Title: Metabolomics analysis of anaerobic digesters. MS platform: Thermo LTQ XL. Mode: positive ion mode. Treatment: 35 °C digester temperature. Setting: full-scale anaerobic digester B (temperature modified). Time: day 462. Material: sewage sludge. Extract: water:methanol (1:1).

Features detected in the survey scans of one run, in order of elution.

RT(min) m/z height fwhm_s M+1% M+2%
3.62 59.060 1.2e5 6 - -
3.62 182.103 8.3e3 9 - -
3.63 137.064 1.7e4 5 - -
3.63 137.034 9.3e3 14 - -
3.63 267.172 8.1e3 5 - -
3.63 137.057 7.9e3 36 - -
3.65 217.154 1.4e4 14 - -
3.66 59.060 1.4e5 6 - -
3.66 163.017 2.9e4 37 - -
3.66 111.066 1.7e4 23 - -
3.68 69.044 2.4e5 7 - -
3.68 203.139 1.6e4 44 - -
3.68 137.092 1.1e4 15 - -
3.69 60.044 2.4e5 5 - -
3.69 136.999 1.0e4 78 - -
3.73 69.044 2.6e5 9 2 -
3.73 268.097 1.7e4 17 - -
3.74 60.044 2.6e5 7 - -
3.74 101.071 2.6e4 40 - -
3.74 81.988 1.9e4 22 - -
3.76 137.041 2.2e4 9 - -
3.77 175.001 3.3e4 48 - -
3.80 138.049 1.9e5 4 - -
3.82 272.100 2.7e4 50 - -
3.82 254.096 1.7e4 55 - -
3.87 137.058 8.5e3 9 - -
3.88 60.044 2.5e5 7 2 -
3.88 64.015 2.5e5 7 - -
3.88 69.044 2.4e5 8 - -
3.88 59.060 1.2e5 8 - -
3.90 88.075 3.7e5 6 - -
3.90 81.987 1.7e4 12 - -
3.90 151.096 1.2e4 37 - -
3.90 114.091 1.0e4 13 - -
3.90 137.069 8.5e3 6 - -
3.91 137.022 9.1e3 12 - -
3.93 79.989 3.0e5 6 - -
3.93 505.178 1.2e4 35 - -
3.94 253.093 2.2e5 54 - -
3.96 64.015 3.1e5 17 - -
3.96 60.044 2.8e5 20 - -
3.96 137.068 9.3e3 11 - -
3.96 161.091 8.5e3 27 - -
3.98 59.060 1.3e5 8 - -
3.99 225.054 4.9e4 69 - -
4.02 69.044 2.1e5 8 - -
4.04 231.170 1.3e4 54 - -
4.05 99.055 9.1e3 23 - -
4.05 105.042 8.6e3 14 - -
4.05 89.079 8.1e3 54 - -
4.05 397.294 7.8e3 72 - -
4.07 69.044 2.3e5 7 - -
4.07 311.146 9.4e3 23 - -
4.07 198.922 7.9e3 6 - -
4.10 388.147 1.9e4 53 - -
4.13 137.043 3.1e4 10 - -
4.15 199.038 8.6e3 98 - -
4.16 59.060 1.4e5 15 - -
4.18 268.099 7.5e3 19 - -
4.19 140.081 9.0e3 23 - -
4.23 64.015 2.7e5 7 - -
4.23 287.117 3.5e4 38 - -
4.23 136.059 9.2e3 26 - -
4.24 81.988 2.0e4 20 - -
4.24 213.054 1.3e4 76 - -
4.26 60.044 3.0e5 15 - -
4.26 344.228 3.9e4 71 19 -
4.26 275.075 9.1e3 36 - -
4.27 64.015 2.6e5 4 - -
4.27 159.043 6.8e4 125 - -
4.27 137.058 1.0e4 9 - -
4.30 137.041 1.2e4 8 - -
4.30 137.050 1.2e4 23 - -
4.30 340.161 9.4e3 14 - -
4.32 142.016 4.6e4 117 - -
4.35 64.015 3.0e5 10 - -
4.35 291.049 4.5e4 62 - -
4.35 521.173 1.2e4 8 - -
4.40 79.989 3.5e5 7 1 5
4.40 377.145 3.4e4 52 23 -
4.41 391.284 1.3e4 7 - -
4.43 59.060 1.5e5 23 - -
4.43 131.081 9.5e3 9 - -
4.44 137.065 2.9e4 26 - -
4.44 99.055 9.1e3 27 - -
4.46 73.039 8.0e3 13 - -
4.48 60.044 2.7e5 9 - -
4.48 164.110 1.1e5 79 - -
4.49 244.190 9.3e4 7 12 -
4.49 226.180 2.7e4 8 - -
4.51 286.107 7.8e3 19 - -
4.52 118.086 1.0e4 15 - -
4.52 221.113 7.7e3 40 - -
4.54 81.987 1.8e4 11 - -
4.54 123.091 1.2e4 93 - -
4.54 164.037 9.0e3 16 - -
4.54 96.921 7.9e3 22 - -
4.55 300.053 9.0e3 40 - -
4.59 378.321 9.4e3 5 - -
4.59 452.395 8.9e3 7 - -
4.60 60.044 2.9e5 11 - -
4.60 200.902 1.0e4 47 - -
4.62 64.015 2.6e5 6 - -
4.62 139.050 2.4e4 11 - -
4.62 404.142 9.0e3 32 - -
4.63 268.097 1.6e4 46 - -
4.65 64.015 3.3e5 4 - -
4.68 171.149 6.0e4 137 - -
4.69 269.080 1.7e4 25 - -
4.69 230.175 8.4e3 9 - -
4.71 268.098 1.1e4 8 - -
4.73 64.015 3.6e5 13 2 -
4.73 59.060 1.6e5 5 - -
4.73 225.054 4.4e4 63 - -
4.73 70.048 7.8e3 19 - -
4.74 269.107 1.4e4 24 - -
4.74 283.026 8.0e3 11 - -
4.76 81.988 2.4e4 15 - -
4.76 113.070 1.1e4 5 - -
4.79 259.107 9.4e3 87 - -
4.79 114.091 8.9e3 5 - -
4.82 286.120 7.8e3 18 - -
4.84 60.044 3.1e5 12 - -
4.84 96.921 8.1e3 17 - -
4.87 111.066 2.9e4 28 - -
4.87 286.106 8.0e3 28 - -
4.88 164.110 1.5e5 17 - -
4.88 151.096 1.6e4 18 - -
4.88 113.071 1.4e4 20 - -
4.90 69.044 2.3e5 17 - -
4.90 242.080 2.9e4 105 - -
4.93 60.044 3.1e5 5 - -
4.93 137.043 1.6e4 9 - -
4.95 89.079 9.7e3 29 - -
4.98 69.044 2.2e5 8 - -
4.98 105.042 8.2e3 17 - -
4.99 370.295 4.4e4 156 - -
4.99 99.055 1.2e4 52 - -
4.99 152.959 7.6e3 12 - -
5.04 64.015 3.4e5 6 - -
5.04 60.044 2.7e5 6 - -
5.05 59.060 1.8e5 18 - -
5.05 164.110 1.6e5 7 - -
5.07 286.107 8.5e3 7 - -
5.09 179.972 1.1e4 13 - -
5.09 113.045 9.7e3 33 - -
5.10 69.044 2.3e5 6 - -
5.12 64.015 3.6e5 4 - -
5.15 269.080 3.8e4 10 - -
5.15 242.113 3.5e4 49 14 -
5.16 59.060 2.1e5 7 - -
5.16 163.017 2.3e4 89 - -
5.16 143.081 1.9e4 62 - -
5.16 73.039 9.6e3 15 - -
5.18 399.260 2.4e4 22 - -
5.18 105.042 2.0e4 19 - -
5.18 114.091 1.4e4 102 - -
5.18 298.114 9.3e3 6 - -
5.18 372.036 8.1e3 57 - -
5.21 136.061 1.9e5 4 - -
5.21 79.988 9.0e3 11 - -
5.23 60.044 3.2e5 6 - -
5.23 59.060 2.1e5 7 - -
5.23 142.016 2.6e4 23 - -
5.23 113.071 1.3e4 10 - -
5.26 59.060 2.1e5 4 - -
5.27 171.149 6.1e4 107 - -
5.27 291.069 1.3e4 12 - -
5.27 187.144 1.0e4 21 - -
5.27 537.168 7.6e3 17 - -
5.29 164.110 2.3e5 16 - -
5.29 307.044 7.4e4 39 9 6
5.29 414.321 3.6e4 121 - -
5.30 60.044 3.1e5 5 - -
5.32 141.065 1.5e4 31 - -
5.32 554.194 9.4e3 9 - -
5.33 126.066 4.0e4 44 - -
5.33 286.107 1.2e4 22 - -
5.33 268.097 1.1e4 15 - -
5.35 111.066 3.8e4 46 - -
5.35 195.122 1.5e4 6 - -
5.35 105.042 1.5e4 14 - -
5.35 284.098 1.3e4 40 - -
5.36 199.180 1.4e4 100 - -
5.36 371.298 1.1e4 65 - -
5.36 131.081 9.8e3 13 - -
5.36 166.097 9.3e3 16 - -
5.39 60.044 3.4e5 7 - -
5.39 59.060 2.5e5 8 - -
5.41 161.092 3.3e4 25 - -
5.41 112.050 1.0e4 32 - -
5.41 168.122 8.0e3 12 - -
5.43 152.959 1.6e4 6 - -
5.44 59.060 2.8e5 5 - -
5.44 288.117 1.1e4 12 - -
5.44 129.066 1.1e4 12 - -
5.46 114.091 1.2e4 10 - -
5.46 73.039 8.4e3 8 - -
5.49 69.044 2.8e5 9 - -
5.52 286.105 1.0e4 38 - -
5.52 288.117 8.7e3 15 - -
5.52 270.083 8.3e3 24 - -
5.53 142.016 2.0e4 28 - -
5.53 172.133 7.8e3 9 - -
5.55 59.060 3.2e5 8 - -
5.55 112.050 1.4e4 10 - -
5.56 266.088 8.4e3 29 - -
5.58 60.044 3.0e5 7 - -
5.58 69.044 2.9e5 6 2 -
5.60 59.060 3.3e5 6 - -
5.60 380.191 1.1e4 6 - -
5.60 325.073 8.9e3 12 - -
5.60 512.415 8.7e3 77 - -
5.61 286.107 2.0e4 12 - -
5.61 406.202 1.1e4 17 - -
5.63 175.107 3.3e4 19 - -
5.64 251.069 1.9e4 61 - -
5.64 113.045 1.3e4 32 - -
5.66 105.042 2.4e4 18 - -
5.66 228.195 8.3e3 56 - -
5.66 377.325 7.7e3 13 - -
5.67 111.066 3.1e4 17 - -
5.69 198.922 1.2e4 5 - -
5.70 112.896 1.2e4 11 - -
5.70 80.993 1.0e4 21 - -
5.72 113.070 2.0e4 31 - -
5.72 168.933 1.2e4 16 - -
5.72 328.321 1.1e4 31 - -
5.72 325.072 1.0e4 12 - -
5.75 288.117 1.7e4 10 - -
5.75 181.028 1.1e4 14 - -
5.75 267.172 8.8e3 58 - -
5.76 60.044 3.5e5 5 - -
5.76 69.044 3.1e5 15 - -
5.76 114.091 1.7e4 18 - -
5.76 328.321 1.4e4 36 - -
5.76 263.009 1.2e4 32 - -
5.76 223.038 1.0e4 26 - -
5.76 206.024 8.1e3 54 - -
5.78 388.254 4.7e4 25 17 -
5.78 300.965 1.1e4 7 - -
5.78 125.070 8.4e3 20 - -
5.79 251.077 1.9e4 48 - -
5.79 286.123 1.6e4 7 - -
5.79 409.182 1.1e4 16 - -
5.79 244.190 8.7e3 18 - -
5.81 177.032 7.0e4 54 - -
5.81 286.107 2.8e4 7 - -
5.81 268.096 2.0e4 7 - -
5.81 124.087 1.2e4 8 - -
5.81 162.946 1.1e4 6 - -
5.81 350.326 1.1e4 15 - -
5.81 73.039 1.0e4 24 - -
5.81 289.113 9.1e3 41 - -
5.81 286.127 9.0e3 17 - -
5.81 184.928 8.9e3 39 - -
5.82 269.080 8.4e4 57 - -
5.82 127.086 1.1e4 36 - -
5.82 415.324 1.1e4 13 - -
5.84 88.075 3.7e5 4 - -
5.84 286.106 1.6e4 28 - -
5.84 112.895 1.6e4 20 - -
5.84 330.336 1.5e4 16 - -
5.84 368.028 1.5e4 48 - -
5.84 99.055 1.0e4 5 - -
5.85 81.987 5.7e4 53 - -
5.87 210.079 7.9e3 27 - -
5.88 165.109 1.4e4 21 - -
5.90 286.108 2.3e4 6 - -
5.90 129.065 2.2e4 42 - -
5.90 571.220 1.1e4 20 - -
5.92 205.118 2.0e4 15 - -
5.93 144.982 9.8e4 59 - -
5.93 145.097 1.6e4 32 - -
5.95 69.044 3.2e5 18 - -
5.95 60.044 3.1e5 8 1 -
5.95 287.117 1.7e5 42 - -
5.95 83.060 3.8e4 61 - -
5.95 113.071 2.7e4 17 - -
5.95 307.036 1.5e4 47 - -
5.95 284.222 9.1e3 21 - -
5.96 165.113 2.5e4 15 - -
5.96 207.159 1.1e4 41 - -
5.96 303.308 9.6e3 23 - -
5.96 89.079 8.8e3 14 - -
5.98 112.050 3.5e5 5 - -
5.98 364.091 1.4e4 36 - -
5.98 193.143 8.5e3 19 - -
6.01 146.980 4.0e4 62 - -
6.01 288.117 1.7e4 19 - -
6.01 104.992 1.3e4 14 - -
6.01 120.966 8.6e3 25 - -
6.02 60.044 3.1e5 25 - -
6.02 200.902 1.5e4 17 - -
6.02 325.073 1.5e4 35 - -
6.02 242.284 1.3e4 26 - -
6.02 389.062 9.8e3 14 - -
6.04 288.110 8.8e4 48 - -
6.04 166.974 1.8e4 5 - -
6.04 223.038 8.9e3 14 - -
6.04 609.175 7.7e3 28 - -
6.05 60.063 1.1e4 21 - -
6.05 168.933 1.1e4 15 - -
6.07 324.069 2.2e5 39 - -
6.07 515.243 4.9e4 7 40 -
6.07 302.305 3.5e4 53 - -
6.07 140.001 2.1e4 25 - -
6.07 441.343 1.6e4 15 - -
6.07 553.208 1.4e4 18 - -
6.07 214.988 9.7e3 15 - -
6.08 105.042 2.2e4 32 - -
6.08 268.097 2.0e4 14 - -
6.08 326.065 1.2e4 8 - -
6.08 129.066 9.2e3 10 - -
6.10 370.331 2.5e4 45 - -
6.10 286.107 1.9e4 6 - -
6.10 166.072 1.8e4 17 - -
6.10 326.068 1.6e4 23 - -
6.11 181.028 2.3e4 26 - -
6.11 114.091 1.9e4 20 - -
6.11 288.117 1.3e4 14 - -
6.11 65.019 1.2e4 13 - -
6.11 99.055 9.9e3 37 - -
6.14 182.948 2.1e4 33 - -
6.14 64.016 1.1e4 14 - -
6.14 319.226 7.9e3 17 - -
6.16 165.109 2.8e4 16 - -
6.16 152.959 9.1e3 15 - -
6.17 386.238 1.7e4 28 - -
6.19 268.097 1.8e4 12 - -
6.19 513.203 1.5e4 15 - -
6.19 404.248 1.2e4 30 - -
6.19 274.266 1.1e4 22 - -
6.20 165.109 3.4e4 9 - -
6.20 105.042 1.9e4 8 - -
6.20 114.892 7.7e3 44 - -
6.22 113.071 3.4e4 31 - -
6.22 398.002 9.9e3 14 - -
6.22 269.107 8.6e3 23 - -
6.22 113.047 8.1e3 26 - -
6.22 315.084 7.5e3 15 - -
6.25 112.895 2.9e4 29 - -
6.25 96.921 2.8e4 14 - -
6.25 182.948 2.2e4 5 - -
6.26 88.075 2.3e5 20 - -
6.28 81.044 1.1e4 13 - -
6.28 364.091 7.5e3 11 - -
6.29 432.280 4.9e4 20 27 -
6.29 250.080 1.7e4 25 - -
6.31 266.053 5.4e4 27 - -
6.31 124.086 2.6e4 31 - -
6.31 274.267 1.5e4 16 - -
6.31 80.948 7.5e3 10 - -
6.34 83.060 1.5e4 11 - -
6.34 448.277 1.1e4 10 40 -
6.34 60.063 1.0e4 10 - -
6.34 453.209 1.0e4 28 - -
6.34 138.091 7.5e3 22 - -
6.36 74.096 6.1e4 247 - -
6.37 81.987 1.3e4 5 - -
6.37 163.968 9.3e3 15 - -
6.39 339.141 1.1e5 18 12 -
6.39 372.347 2.2e4 46 - -
6.39 379.147 1.8e4 26 - -
6.40 104.992 4.0e4 15 - -
6.40 120.966 2.3e4 19 - -
6.40 114.091 1.7e4 26 - -
6.40 326.067 8.9e3 23 - -
6.42 64.015 2.6e5 15 - -
6.43 104.992 2.5e4 15 - -
6.43 477.309 1.1e4 22 - -
6.43 286.121 8.3e3 25 - -
6.45 164.106 1.6e4 6 - -
6.45 170.128 8.4e3 11 - -
6.46 165.109 5.2e4 21 - -
6.46 229.101 3.9e4 26 - -
6.46 415.325 1.2e4 8 - -
6.46 56.049 8.5e3 7 - -
6.46 512.414 8.1e3 5 - -
6.48 146.094 7.5e3 13 - -
6.49 60.044 2.7e5 15 - -
6.51 430.264 1.2e4 14 - -
6.51 411.321 7.6e3 50 - -
6.52 286.150 7.8e4 19 12 -
6.52 495.193 1.8e4 16 - -
6.54 254.175 2.7e4 13 22 -
6.54 448.275 1.3e4 36 - -
6.54 341.157 9.5e3 16 - -
6.54 472.186 9.1e3 14 - -
6.54 391.224 7.9e3 35 - -
6.55 394.352 9.7e3 15 - -
6.57 112.052 1.5e4 6 - -
6.57 469.204 9.8e3 22 - -
6.58 174.038 8.1e3 20 - -
6.58 153.053 7.9e3 15 - -
6.60 511.395 1.0e5 13 - -
6.60 471.182 4.8e4 19 - -
6.60 498.400 9.2e3 9 - -
6.60 482.406 7.6e3 7 - -
6.61 79.989 2.2e5 5 - -
